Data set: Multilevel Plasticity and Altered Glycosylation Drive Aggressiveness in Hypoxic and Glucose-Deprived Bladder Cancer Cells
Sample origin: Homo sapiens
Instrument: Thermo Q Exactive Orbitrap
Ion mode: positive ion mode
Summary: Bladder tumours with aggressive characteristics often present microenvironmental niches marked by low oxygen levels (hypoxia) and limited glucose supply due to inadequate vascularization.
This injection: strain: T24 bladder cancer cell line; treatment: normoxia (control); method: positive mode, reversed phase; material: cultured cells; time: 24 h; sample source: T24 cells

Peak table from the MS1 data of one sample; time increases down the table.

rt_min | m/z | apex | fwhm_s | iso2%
13.73 | 585.4683 | 4.2e4 | 9 | -
13.75 | 592.4598 | 5.3e4 | 20 | -
13.75 | 615.4552 | 5.3e4 | 5 | -
13.75 | 704.5219 | 5.3e4 | 11 | -
13.75 | 177.1022 | 5.0e4 | 30 | -
13.75 | 705.5811 | 4.7e4 | 20 | -
13.75 | 453.4283 | 4.4e4 | 18 | -
13.75 | 134.0603 | 4.1e4 | 15 | -
13.75 | 130.1986 | 4.1e4 | 32 | -
13.77 | 136.0040 | 2.5e5 | 8 | -
13.77 | 543.5158 | 9.9e4 | 296 | -
13.77 | 565.4825 | 6.3e4 | 96 | -
13.77 | 603.4576 | 5.1e4 | 40 | -
13.77 | 492.4323 | 4.4e4 | 22 | -
13.77 | 137.1069 | 4.2e4 | 8 | -
13.77 | 150.0311 | 3.8e4 | 26 | -
13.79 | 163.1117 | 6.5e4 | 139 | -
13.79 | 216.1746 | 6.1e4 | 127 | -
13.79 | 534.4592 | 5.7e4 | 35 | -
13.79 | 575.4267 | 5.3e4 | 77 | -
13.79 | 412.3931 | 4.9e4 | 8 | -
13.79 | 214.1260 | 4.5e4 | 12 | -
13.79 | 149.0599 | 4.5e4 | 20 | -
13.79 | 125.0599 | 4.4e4 | 11 | -
13.82 | 85.0848 | 4.7e4 | 8 | -
13.84 | 665.5296 | 5.1e4 | 24 | -
13.84 | 470.3783 | 4.8e4 | 12 | -
13.84 | 477.4657 | 3.8e4 | 11 | -
13.86 | 571.4285 | 6.2e4 | 7 | -
13.86 | 206.0997 | 5.5e4 | 84 | -
13.86 | 435.3814 | 5.0e4 | 35 | -
13.86 | 481.4600 | 4.9e4 | 24 | -
13.88 | 579.4988 | 9.2e4 | 299 | -
13.88 | 164.1071 | 4.7e4 | 23 | -
13.88 | 143.1064 | 4.5e4 | 85 | -
13.88 | 174.1199 | 4.3e4 | 39 | -
13.91 | 130.1225 | 7.2e4 | 7 | -
13.91 | 121.1014 | 5.0e4 | 38 | -
13.91 | 630.5255 | 4.5e4 | 89 | -
13.93 | 549.4107 | 7.9e4 | 24 | -
13.93 | 139.0746 | 4.8e4 | 9 | -
13.95 | 522.5022 | 4.0e4 | 8 | -
13.97 | 161.0960 | 5.7e4 | 148 | -
13.97 | 585.4679 | 4.5e4 | 15 | -
13.97 | 314.1464 | 4.5e4 | 85 | -
14.00 | 244.1906 | 4.8e4 | 23 | -
14.00 | 521.5280 | 4.2e4 | 23 | -
14.04 | 195.0653 | 5.2e4 | 11 | -
14.04 | 121.0651 | 4.5e4 | 20 | -
14.04 | 465.4285 | 4.2e4 | 24 | -
14.06 | 664.5269 | 9.7e4 | 85 | -
14.06 | 85.0848 | 5.8e4 | 19 | -
14.06 | 86.0970 | 5.8e4 | 27 | -
14.06 | 177.1023 | 5.5e4 | 15 | -
14.06 | 121.9662 | 5.3e4 | 8 | -
14.06 | 123.0808 | 4.4e4 | 54 | -
14.06 | 518.4710 | 4.3e4 | 11 | -
14.09 | 136.0381 | 3.1e5 | 11 | -
14.11 | 553.4986 | 9.9e4 | 295 | -
14.11 | 125.0599 | 4.5e4 | 12 | -
14.13 | 419.3153 | 1.5e5 | 50 | -
14.13 | 150.0434 | 5.1e4 | 28 | -
14.13 | 1039.9238 | 4.8e4 | 58 | -
14.13 | 511.4508 | 4.8e4 | 58 | -
14.15 | 136.0650 | 3.0e5 | 13 | -
14.15 | 112.0509 | 7.3e4 | 235 | -
14.15 | 470.3782 | 5.3e4 | 24 | -
14.15 | 546.5241 | 5.1e4 | 124 | -
14.15 | 151.1119 | 4.8e4 | 26 | -
14.15 | 560.5375 | 4.6e4 | 23 | -
14.15 | 1037.9071 | 4.6e4 | 16 | -
14.15 | 481.4599 | 4.1e4 | 13 | -
14.18 | 766.5714 | 1.2e5 | 206 | -
14.18 | 449.3972 | 3.8e4 | 12 | -
14.20 | 556.5115 | 2.8e5 | 308 | -
14.20 | 686.1997 | 2.6e5 | 302 | -
14.20 | 569.5143 | 9.9e4 | 279 | -
14.20 | 435.3814 | 4.9e4 | 18 | -
14.20 | 705.5805 | 4.5e4 | 12 | -
14.20 | 186.2217 | 4.1e4 | 9 | -
14.20 | 414.4093 | 3.7e4 | 19 | -
14.22 | 548.4946 | 2.2e5 | 287 | -
14.22 | 582.4758 | 9.7e4 | 302 | -
14.22 | 596.4907 | 5.6e4 | 53 | -
14.24 | 536.4943 | 2.6e5 | 299 | -
14.24 | 758.2192 | 2.0e5 | 294 | -
14.24 | 580.5113 | 2.0e5 | 281 | -
14.24 | 531.5143 | 1.4e5 | 303 | -
14.24 | 570.5264 | 9.5e4 | 287 | -
14.24 | 781.5540 | 6.2e4 | 61 | -
14.24 | 455.4439 | 5.6e4 | 84 | -
14.24 | 748.5238 | 5.4e4 | 50 | -
14.24 | 766.5348 | 5.0e4 | 13 | -
14.24 | 553.4821 | 4.9e4 | 12 | -
14.24 | 621.5034 | 4.8e4 | 24 | -
14.24 | 535.4513 | 4.8e4 | 28 | -
14.24 | 164.1264 | 4.7e4 | 34 | -
14.24 | 174.0913 | 4.7e4 | 20 | -
14.24 | 135.0135 | 4.5e4 | 8 | -
14.24 | 525.4126 | 4.3e4 | 11 | -
